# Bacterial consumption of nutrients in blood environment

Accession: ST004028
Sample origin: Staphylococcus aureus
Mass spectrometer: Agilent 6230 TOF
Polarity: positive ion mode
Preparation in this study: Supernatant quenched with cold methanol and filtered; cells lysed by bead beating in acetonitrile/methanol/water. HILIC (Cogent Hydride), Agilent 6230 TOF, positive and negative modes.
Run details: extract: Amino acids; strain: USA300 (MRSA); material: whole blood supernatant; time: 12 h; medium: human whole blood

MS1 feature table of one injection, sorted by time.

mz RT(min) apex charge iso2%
1023.105 2.73 1.2e4 - -
599.046 2.73 1.1e4 - -
876.122 2.73 1.0e4 - -
292.068 2.73 9.9e3 - -
378.053 2.73 9.7e3 - -
362.178 2.73 8.2e3 - -
628.081 2.73 7.8e3 - -
265.030 2.73 7.1e3 - -
148.005 2.75 3.2e4 - -
746.041 2.75 2.0e4 - -
189.033 2.75 1.7e4 - -
474.032 2.75 1.5e4 - -
143.050 2.75 1.5e4 - -
245.120 2.75 9.3e3 - -
795.062 2.75 7.4e3 - -
748.039 2.75 6.5e3 - -
275.126 2.75 6.4e3 - -
370.999 2.77 1.3e4 - -
644.558 2.77 1.2e4 - -
496.014 2.77 1.2e4 - -
163.979 2.77 1.1e4 - -
468.386 2.77 1.1e4 - -
408.353 2.77 9.4e3 - -
768.023 2.77 8.0e3 - -
273.022 2.78 1.7e4 - -
439.384 2.78 8.6e3 - -
194.052 2.78 6.5e3 - -
517.996 2.80 7.1e3 - -
468.976 2.80 6.7e3 - -
464.320 2.82 2.6e4 - -
392.981 2.82 1.0e4 - -
195.120 2.82 8.8e3 - -
339.202 2.82 6.6e3 - -
344.232 2.83 1.8e4 - -
565.574 2.83 1.4e4 1 -
369.245 2.83 9.0e3 - -
625.349 2.83 6.4e3 - -
388.259 2.85 1.5e4 - -
365.943 2.85 1.2e4 - -
206.139 2.85 1.0e4 - -
144.049 2.86 3.2e4 - -
349.176 2.86 2.2e4 - -
279.163 2.86 1.6e4 - -
336.321 2.86 1.3e4 - -
297.290 2.86 9.7e3 - -
200.071 2.86 9.6e3 - -
176.143 2.86 9.2e3 - -
165.145 2.86 8.9e3 - -
213.128 2.86 8.5e3 - -
408.346 2.86 8.4e3 - -
441.232 2.86 7.9e3 - -
488.355 2.86 7.7e3 - -
280.169 2.86 7.2e3 - -
486.285 2.86 6.7e3 - -
325.324 2.86 6.6e3 - -
212.149 2.86 6.3e3 - -
438.381 2.88 2.9e4 - -
142.101 2.88 1.3e4 - -
664.454 2.88 9.4e3 - -
287.143 2.88 8.5e3 - -
540.324 2.90 1.2e4 - -
460.297 2.90 1.1e4 - -
229.127 2.90 1.1e4 - -
174.146 2.90 7.9e3 - -
270.112 2.90 6.3e3 - -
173.078 2.91 2.2e4 - -
538.344 2.91 2.1e4 - -
793.606 2.91 1.3e4 1 -
476.312 2.91 1.2e4 - -
115.088 2.91 9.3e3 - -
664.446 2.91 8.9e3 - -
515.415 2.91 8.8e3 - -
231.119 2.91 7.0e3 - -
263.181 2.91 6.8e3 - -
440.243 2.93 2.4e4 - -
230.119 2.93 1.4e4 - -
666.689 2.93 9.9e3 - -
528.414 2.93 8.8e3 - -
179.159 2.93 7.8e3 - -
168.123 2.93 7.6e3 - -
475.321 2.93 7.1e3 - -
380.259 2.95 3.5e4 - -
133.123 2.95 2.9e4 - -
526.288 2.95 2.5e4 1 -
159.156 2.95 1.0e4 - -
450.412 2.95 9.5e3 - -
295.206 2.95 7.9e3 - -
528.310 2.95 7.4e3 - -
588.478 2.96 2.6e4 - -
293.181 2.96 6.7e3 - -
533.400 2.98 1.6e4 - -
501.200 2.98 1.6e4 - -
524.278 2.98 1.3e4 - -
255.153 2.98 9.5e3 - -
505.323 2.98 8.3e3 - -
136.120 2.98 7.4e3 - -
248.137 2.98 6.5e3 - -
504.312 3.00 2.6e4 - -
135.108 3.00 1.2e4 - -
520.343 3.00 1.2e4 - -
611.630 3.00 8.8e3 - -
427.217 3.00 7.1e3 - -
226.122 3.00 7.0e3 - -
590.447 3.00 6.7e3 - -
193.154 3.00 6.4e3 - -
538.339 3.01 2.1e4 - -
476.319 3.01 1.2e4 - -
244.192 3.01 1.0e4 - -
539.353 3.01 8.2e3 - -
128.106 3.01 8.1e3 - -
542.231 3.01 7.6e3 - -
391.212 3.03 1.6e4 - -
385.348 3.03 1.1e4 - -
523.187 3.03 9.3e3 - -
263.142 3.03 6.9e3 - -
434.322 3.03 6.3e3 - -
256.267 3.05 1.5e4 - -
268.109 3.05 1.2e4 - -
518.335 3.05 8.6e3 - -
293.177 3.05 7.6e3 - -
74.060 3.06 2.9e4 - -
243.116 3.06 1.8e4 - -
296.142 3.06 8.4e3 - -
144.119 3.06 8.4e3 - -
362.175 3.06 6.4e3 - -
538.391 3.08 1.4e4 - -
377.190 3.08 1.2e4 - -
534.300 3.08 1.0e4 - -
401.336 3.08 1.0e4 - -
636.424 3.08 7.3e3 - -
546.403 3.08 7.2e3 - -
965.472 3.08 7.2e3 - -
365.110 3.10 1.0e4 - -
400.134 3.10 7.5e3 - -
455.123 3.11 7.5e3 - -
379.128 3.11 7.0e3 - -
500.280 3.13 2.1e4 - -
190.097 3.13 1.9e4 - -
556.279 3.13 1.7e4 - -
319.241 3.13 1.0e4 - -
596.276 3.13 7.9e3 - -
501.276 3.13 6.7e3 - -
499.085 3.15 1.2e4 - -
289.147 3.15 1.1e4 - -
330.211 3.15 8.9e3 - -
450.330 3.15 7.3e3 - -
476.294 3.16 2.2e4 1 -
176.077 3.16 7.4e3 - -
497.278 3.16 6.8e3 - -
231.126 3.16 6.4e3 - -
237.092 3.18 1.7e4 - -
401.344 3.18 1.3e4 - -
136.122 3.18 7.5e3 - -
952.391 3.18 7.2e3 - -
452.392 3.18 7.1e3 - -
355.224 3.18 6.5e3 - -
393.215 3.20 1.5e4 - -
453.215 3.20 1.3e4 - -
259.111 3.20 1.2e4 - -
432.286 3.20 1.2e4 - -
395.359 3.20 1.1e4 - -
437.246 3.20 1.1e4 - -
518.346 3.20 8.5e3 - -
300.277 3.20 7.7e3 - -
151.095 3.20 7.5e3 - -
158.100 3.20 7.0e3 - -
557.282 3.20 6.9e3 - -
178.057 3.21 1.7e4 - -
644.548 3.21 8.2e3 - -
458.864 3.21 7.5e3 - -
70.065 3.21 6.6e3 - -
57.069 3.23 1.1e4 - -
369.247 3.23 9.7e3 - -
280.165 3.23 7.5e3 - -
484.156 3.23 6.5e3 - -
737.546 3.25 1.8e4 - -
296.146 3.25 7.9e3 - -
426.215 3.26 2.4e4 - -
480.846 3.26 7.7e3 - -
515.406 3.26 7.1e3 - -
380.340 3.30 1.7e4 - -
235.147 3.30 9.0e3 - -
193.155 3.30 7.2e3 - -
255.151 3.31 1.2e4 - -
402.239 3.31 9.1e3 - -
157.135 3.31 9.0e3 - -
141.095 3.31 6.7e3 - -
381.253 3.33 1.4e4 - -
279.215 3.33 1.3e4 - -
360.888 3.33 1.1e4 - -
561.399 3.33 6.6e3 - -
369.296 3.33 6.5e3 - -
575.416 3.35 1.2e4 - -
406.332 3.35 1.1e4 - -
223.147 3.35 9.6e3 - -
501.377 3.35 8.8e3 - -
406.386 3.35 7.4e3 - -
223.098 3.35 6.8e3 - -
182.121 3.35 6.7e3 - -
547.254 3.36 2.8e4 1 -
259.113 3.36 9.9e3 - -
208.121 3.36 8.9e3 - -
248.142 3.36 8.3e3 - -
151.105 3.36 7.2e3 - -
485.265 3.40 1.6e4 - -
149.118 3.40 8.7e3 - -
423.233 3.40 8.2e3 - -
515.417 3.40 7.4e3 - -
125.082 3.40 7.2e3 - -
667.215 3.40 6.8e3 - -
444.341 3.41 1.4e4 - -
318.191 3.43 2.8e4 - -
531.390 3.43 1.5e4 - -
749.297 3.43 1.3e4 - -
342.324 3.43 9.1e3 - -
449.252 3.43 7.5e3 - -
736.543 3.45 3.1e4 - -
245.101 3.45 2.8e4 - -
457.436 3.45 1.0e4 - -
449.194 3.45 9.7e3 - -
374.254 3.45 9.6e3 - -
341.260 3.45 8.1e3 - -
340.345 3.45 7.6e3 - -
377.182 3.45 7.6e3 - -
174.140 3.45 7.5e3 - -
450.324 3.45 7.3e3 - -
267.083 3.46 2.7e4 - -
382.275 3.46 1.5e4 - -
308.112 3.46 8.0e3 - -
300.281 3.46 7.4e3 - -
243.115 3.48 1.5e4 - -
265.102 3.50 1.1e4 - -
355.139 3.51 1.4e4 - -
473.348 3.51 1.4e4 - -
296.143 3.51 8.4e3 - -
427.220 3.51 8.0e3 - -
149.114 3.51 7.5e3 - -
518.350 3.51 7.4e3 - -
386.175 3.53 9.2e3 - -
369.268 3.53 8.8e3 - -
524.382 3.55 9.8e3 - -
1045.398 3.55 7.6e3 - -
825.569 3.55 7.0e3 - -
582.415 3.55 6.4e3 - -
408.177 3.55 6.4e3 - -
165.111 3.56 1.3e4 - -
437.247 3.56 1.2e4 - -
356.291 3.56 8.3e3 - -
849.563 3.56 6.9e3 - -
140.020 3.56 6.7e3 - -
422.231 3.58 2.2e4 - -
314.305 3.58 9.9e3 - -
280.163 3.58 8.5e3 - -
450.335 3.58 7.7e3 - -
485.070 3.58 6.4e3 - -
499.085 3.60 1.2e4 - -
369.297 3.60 7.9e3 - -
400.144 3.60 6.4e3 - -
517.370 3.61 8.7e3 - -
487.363 3.63 2.4e4 1 -
423.231 3.63 8.6e3 - -
575.482 3.63 7.4e3 - -
355.228 3.63 6.5e3 - -
386.309 3.63 6.4e3 - -
350.329 3.65 2.7e4 - -
429.323 3.65 2.1e4 - -
273.172 3.65 1.4e4 - -
135.118 3.65 1.2e4 - -
408.347 3.65 1.0e4 - -
377.190 3.65 6.6e3 - -
406.338 3.66 1.7e4 - -
413.312 3.66 1.4e4 1 -
369.247 3.66 1.0e4 - -
262.910 3.66 9.9e3 - -
299.071 3.66 6.4e3 - -
457.351 3.68 1.4e4 - -
330.210 3.68 1.3e4 - -
399.192 3.68 1.0e4 - -
318.212 3.68 6.9e3 - -
140.023 3.68 6.4e3 - -
322.193 3.70 1.1e4 - -
277.128 3.70 9.5e3 - -
838.350 3.70 8.4e3 - -
450.328 3.70 7.3e3 - -
355.285 3.71 2.8e4 - -
430.322 3.71 8.1e3 - -
382.869 3.71 7.4e3 - -
381.202 3.71 6.9e3 - -
230.174 3.71 6.5e3 - -
85.080 3.73 1.5e4 - -
587.551 3.73 1.1e4 - -
188.077 3.73 8.9e3 - -
559.520 3.75 3.1e4 1 -
142.949 3.75 1.2e4 - -
369.267 3.75 1.1e4 - -
172.042 3.75 8.8e3 - -
365.171 3.75 8.6e3 - -
441.244 3.75 7.4e3 - -
240.928 3.75 7.2e3 - -
957.346 3.75 6.8e3 - -
133.130 3.76 2.3e4 - -
194.051 3.76 2.0e4 - -
385.296 3.76 1.7e4 - -
235.146 3.76 1.1e4 - -
141.091 3.76 8.8e3 - -
540.444 3.76 8.4e3 - -
189.206 3.76 8.1e3 - -
400.137 3.76 7.4e3 - -
425.214 3.76 7.1e3 - -
470.373 3.76 7.1e3 - -
415.304 3.76 6.7e3 - -
351.332 3.76 6.7e3 - -
174.086 3.76 6.7e3 - -
96.044 3.78 3.2e4 - -
150.060 3.78 8.0e3 - -
423.237 3.78 8.0e3 - -
154.087 3.78 6.5e3 - -
137.069 3.78 6.5e3 - -
319.237 3.80 1.1e4 - -
280.164 3.80 8.2e3 - -
331.212 3.80 6.8e3 - -
158.963 3.80 6.6e3 - -
87.055 3.81 2.8e4 - -
99.091 3.81 1.5e4 - -
629.297 3.81 1.2e4 - -
341.267 3.81 1.1e4 - -
512.418 3.81 1.0e4 - -
229.145 3.81 1.0e4 - -
466.335 3.81 9.0e3 - -
296.146 3.81 8.8e3 - -
1001.372 3.81 7.5e3 - -
452.385 3.81 7.3e3 - -
227.180 3.81 6.6e3 - -
221.122 3.81 6.4e3 - -
217.106 3.83 3.2e4 - -
318.193 3.83 2.6e4 - -
385.299 3.83 1.8e4 - -
188.082 3.83 9.5e3 - -
422.309 3.83 9.2e3 - -
356.292 3.83 9.0e3 - -
619.439 3.83 8.8e3 - -
308.110 3.85 1.9e4 - -
449.195 3.85 1.1e4 - -
374.255 3.85 9.4e3 - -
466.329 3.85 8.7e3 - -
300.277 3.85 8.0e3 - -
882.367 3.85 7.9e3 - -
717.348 3.85 7.0e3 - -
590.437 3.85 6.5e3 - -
283.057 3.86 2.1e4 - -
268.090 3.86 8.2e3 - -
304.158 3.86 6.5e3 - -
522.207 3.88 2.5e4 1 -
172.189 3.88 2.1e4 - -
69.045 3.88 2.1e4 - -
647.120 3.88 2.1e4 - -
130.089 3.88 1.1e4 - -
325.127 3.88 1.0e4 - -
250.101 3.88 9.3e3 - -
169.096 3.88 9.0e3 - -
556.441 3.88 8.2e3 - -
600.472 3.88 7.3e3 - -
620.408 3.90 1.5e4 1 -
441.107 3.90 8.0e3 - -
230.177 3.90 7.7e3 - -
226.175 3.90 7.4e3 - -
314.221 3.90 6.9e3 - -
293.175 3.91 8.1e3 - -
488.360 3.91 8.0e3 - -
224.185 3.91 6.8e3 - -
449.250 3.91 6.7e3 - -
881.363 3.93 1.4e4 - -
369.246 3.93 1.1e4 - -
369.296 3.93 8.7e3 - -
406.142 3.93 7.0e3 - -
186.060 3.95 2.1e4 - -
570.459 3.95 1.6e4 - -
825.571 3.95 1.3e4 1 -
408.339 3.95 9.9e3 - -
125.072 3.95 9.5e3 - -
164.040 3.95 6.7e3 - -
318.190 3.96 1.1e4 - -
481.273 3.96 1.1e4 - -
280.144 3.96 8.0e3 - -
318.234 3.96 7.7e3 - -
227.179 3.96 7.6e3 - -
372.299 3.96 7.0e3 - -
400.146 3.96 6.9e3 - -
407.339 3.96 6.5e3 - -
263.150 3.98 1.5e4 - -
401.343 3.98 1.3e4 - -
241.225 3.98 1.2e4 - -
110.060 3.98 1.1e4 - -
525.290 3.98 9.8e3 - -
249.156 3.98 6.9e3 - -
588.478 4.00 1.6e4 - -
190.074 4.00 1.0e4 - -
349.174 4.01 1.3e4 - -
636.409 4.01 7.3e3 - -
497.255 4.01 7.0e3 - -
